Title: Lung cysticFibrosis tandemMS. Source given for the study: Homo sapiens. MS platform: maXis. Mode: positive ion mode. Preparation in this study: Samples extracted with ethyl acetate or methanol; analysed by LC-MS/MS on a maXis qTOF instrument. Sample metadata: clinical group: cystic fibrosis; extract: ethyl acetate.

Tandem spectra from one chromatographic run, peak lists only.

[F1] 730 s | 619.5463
119.0833 18
135.1141 21
156.1037 18
158.9603 36
216.9083 21
226.9462 24
263.2565 22
265.9616 20
273.0651 17
292.3022 19
311.9305 22
315.1821 20
339.2867 19
358.0712 19
363.2814 20
379.7229 21
493.1931 20
562.3853 20
584.5713 18
602.0744 20
602.5854 29
607.5689 22
616.3685 20
616.5133 31
617.4451 33
617.5083 100
617.5788 20
617.6223 20

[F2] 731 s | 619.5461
124.9926 38
143.0267 33
158.9614 40
197.9759 34
205.1070 34
226.9487 34
239.2369 33
262.2522 70
264.2677 50
265.9518 41
280.2655 37
313.2638 37
339.9061 46
341.3003 46
342.3091 44
343.1746 40
361.3802 33
465.8929 35
491.2244 33
580.3602 36
602.5852 67
602.6406 45
603.5933 68
604.5027 31
604.6104 37
605.6087 32
616.5029 36
617.5155 100

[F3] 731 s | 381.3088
203.0012 96
242.9251 85
309.2062 100
309.2412 79

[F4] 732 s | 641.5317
160.9806 10
165.0089 10
216.9198 10
262.2454 16
264.2676 12
265.9516 11
289.7125 12
300.6739 12
311.2910 11
337.1350 14
375.2079 10
383.3598 14
419.3612 16
439.9413 11
446.4077 12
486.0392 11
506.4466 10
538.9178 12
564.3727 12
598.6031 10
628.6000 22
630.3650 12
637.7691 13
638.4576 11
639.4139 100
639.5237 12
639.6667 14
639.9414 11

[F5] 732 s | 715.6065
96.0910 81
121.0998 66
149.1436 61
206.1310 70
211.2177 61
221.2277 58
245.1689 84
362.9208 62
442.4486 62
445.3659 57
460.3483 64
461.3477 62
468.3478 58
519.8446 77
521.4575 57
549.4828 68
571.4368 64
591.0242 68
627.5610 57
647.5612 61
661.4888 58
664.9163 70
667.5609 69
696.6353 58
711.6486 82
712.4368 100
713.5525 81
713.6262 82

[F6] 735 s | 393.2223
111.9868 34
149.0199 34
157.0149 24
167.0368 35
191.0426 33
197.9733 24
226.9566 36
227.8850 27
229.9771 30
230.1823 30
247.1357 25
319.2357 23
325.0525 24
329.2773 30
337.1903 28
348.1981 33
367.9720 33
390.9584 23
391.1394 24
391.2063 100
391.2889 21

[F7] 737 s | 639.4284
158.9603 34
162.9923 44
198.9541 41
200.1063 46
226.9575 35
255.2323 35
265.9627 34
304.9705 40
313.2601 34
339.2756 41
354.1704 38
363.9281 60
393.2154 34
430.9127 100
493.3345 35
509.1818 35
519.4596 35
553.2838 36
565.4561 38
569.3129 83
617.4209 49
636.4960 59
636.5908 52
636.8757 38
637.3571 67
637.4337 58
637.5286 35
637.6232 34

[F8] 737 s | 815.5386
146.9808 50
147.0036 47
150.1244 47
184.0723 100
197.0784 45
197.9675 55
217.1001 52
226.9521 88
248.2126 66
269.9574 58
286.0201 55
340.9303 46
379.2074 48
430.9139 49
449.2458 49
455.3978 47
459.8921 50
479.4219 52
519.8904 48
617.4703 50
650.8589 46
745.3421 50
794.5663 57
811.6075 93
812.4227 81
813.4618 50
813.6215 48
813.6736 86

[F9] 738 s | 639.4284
121.0122 42
133.9786 48
137.1310 47
183.0138 49
200.1117 49
211.1801 45
228.9550 58
300.9726 46
324.2024 42
362.9339 81
369.1936 42
401.9459 52
404.9429 54
409.1855 44
452.1976 55
457.9823 66
466.7647 42
468.9421 42
489.4223 48
493.1307 44
496.2680 46
502.2112 45
502.8890 48
557.2915 44
569.3112 100
570.3319 53
622.6615 50
637.3978 62

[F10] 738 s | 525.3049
142.0173 42
158.9676 49
171.0613 39
184.9838 49
211.0558 45
253.0740 57
265.1314 37
277.0870 40
283.1737 58
289.1777 56
292.9587 40
305.0640 44
318.9829 38
325.0555 36
363.9145 42
391.9103 39
396.6507 51
425.7613 41
484.2601 45
491.3123 45
507.4186 40
509.4956 55
518.3171 40
522.3378 47
522.5961 83
523.2756 100
523.3145 43
523.6663 50

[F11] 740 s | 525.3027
158.9727 28
177.1169 29
189.1224 36
195.1254 41
201.0416 32
236.0076 27
239.8034 31
261.1302 33
279.0810 37
289.0899 43
291.2317 28
314.0245 31
320.8603 35
323.1360 28
337.1279 27
377.2998 26
437.0920 29
443.1899 35
450.9339 31
458.4681 34
483.3415 33
505.4132 29
522.2109 29
522.3109 100
522.5912 57
523.2520 37
523.3435 38
523.6014 37

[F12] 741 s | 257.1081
129.9861 27
142.0602 27
167.0831 28
170.9939 22
176.0807 31
187.0576 42
195.1172 23
196.1496 37
196.2068 23
199.1339 35
206.2028 53
213.0929 41
215.2678 33
231.7908 28
239.1525 100
242.9812 34
254.9824 34
255.1244 24
255.1548 27

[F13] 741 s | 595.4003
117.9571 46
131.0703 51
183.0599 51
186.0382 63
217.1048 46
226.9507 69
244.0927 59
267.9934 44
294.9547 44
321.8644 51
325.7738 51
362.9442 44
367.2015 50
391.9206 55
420.8950 56
449.1997 50
459.0481 47
507.3029 51
525.2828 100
526.2947 46
551.4747 54
557.8562 65
589.3964 56
590.6094 52
592.4142 63
593.3668 71
593.5623 46
593.8774 55

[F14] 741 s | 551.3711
122.1004 58
123.1005 66
129.9838 51
133.0616 58
158.9829 57
209.0379 57
226.9525 100
252.2630 53
257.9508 64
264.2708 73
280.3071 64
281.9335 51
284.2867 51
323.1578 70
356.3906 59
367.0414 60
371.1018 59
467.1481 65
481.2622 95
482.0963 55
482.2682 99
501.8197 70
503.2543 73
525.3120 56
534.3239 60
549.1271 52
549.3250 84
549.4629 58

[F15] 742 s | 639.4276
158.9591 42
162.9991 46
195.0674 43
226.9582 56
234.0896 43
249.8392 47
252.9842 51
265.9620 44
296.9914 42
327.1833 47
373.1386 50
379.3088 48
401.2892 45
430.9085 47
431.9506 43
441.9519 50
469.9319 42
502.2170 47
551.7603 57
553.2988 58
554.2913 43
569.3146 100
569.4006 51
570.3201 70
574.5051 44
597.4808 46
637.4230 44
637.8774 55

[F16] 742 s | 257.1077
107.0446 82
132.0790 82
141.1772 86
167.0833 80
187.0573 79
204.1143 73
214.1224 100
246.1393 79

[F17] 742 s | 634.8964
109.9582 11
133.0893 12
158.9647 51
159.9654 11
165.0911 10
212.9421 12
226.9508 100
250.2513 11
265.9685 13
287.1825 10
291.2305 10
294.9399 15
295.9535 10
347.1487 11
359.0776 12
362.9283 31
391.1241 11
429.9682 12
430.9159 53
431.9160 15
498.8983 26
518.8984 13
524.2734 11
566.8851 14
569.3132 37
571.3052 10
617.4525 10
633.3661 15

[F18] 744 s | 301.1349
160.0107 95
162.9940 60
184.9058 90
203.0895 69
215.0638 87
221.1514 65
228.1316 66
231.0738 100
232.9799 66
299.0692 77
299.1086 63
299.2275 82

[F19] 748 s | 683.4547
111.0435 57
112.0478 57
121.0978 52
152.1079 58
188.8736 46
221.1393 48
253.1421 46
299.0551 55
341.1141 48
358.0675 52
386.9836 54
396.2511 49
451.2722 68
457.2764 58
463.2946 60
492.2041 46
597.3439 48
601.2401 52
609.9988 48
613.3387 100
616.6107 62
617.3162 53
617.5140 46
618.5403 70
635.5963 51
674.2762 46
679.5159 51
681.4162 53

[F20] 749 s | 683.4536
163.1081 49
199.0917 42
200.9515 40
226.9563 53
228.9553 54
285.0183 40
287.0809 40
305.1547 39
333.9503 51
337.1317 41
344.9831 41
420.2218 45
475.9305 44
525.2981 60
602.2844 50
608.3980 39
613.3380 67
616.3587 42
617.5031 100
618.9694 40
662.4417 51
679.3950 51
679.5842 42
679.7581 40
679.9085 40
680.4741 40
681.3566 51
681.4151 45

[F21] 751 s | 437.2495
186.1336 7
193.1138 7
211.1727 8
218.9300 5
221.1463 9
232.7381 10
300.9885 7
304.9768 8
319.2209 7
356.0751 8
368.9956 8
370.1392 7
414.2897 11
434.2409 6
434.2912 8
435.2373 5
435.2697 8
437.2476 100
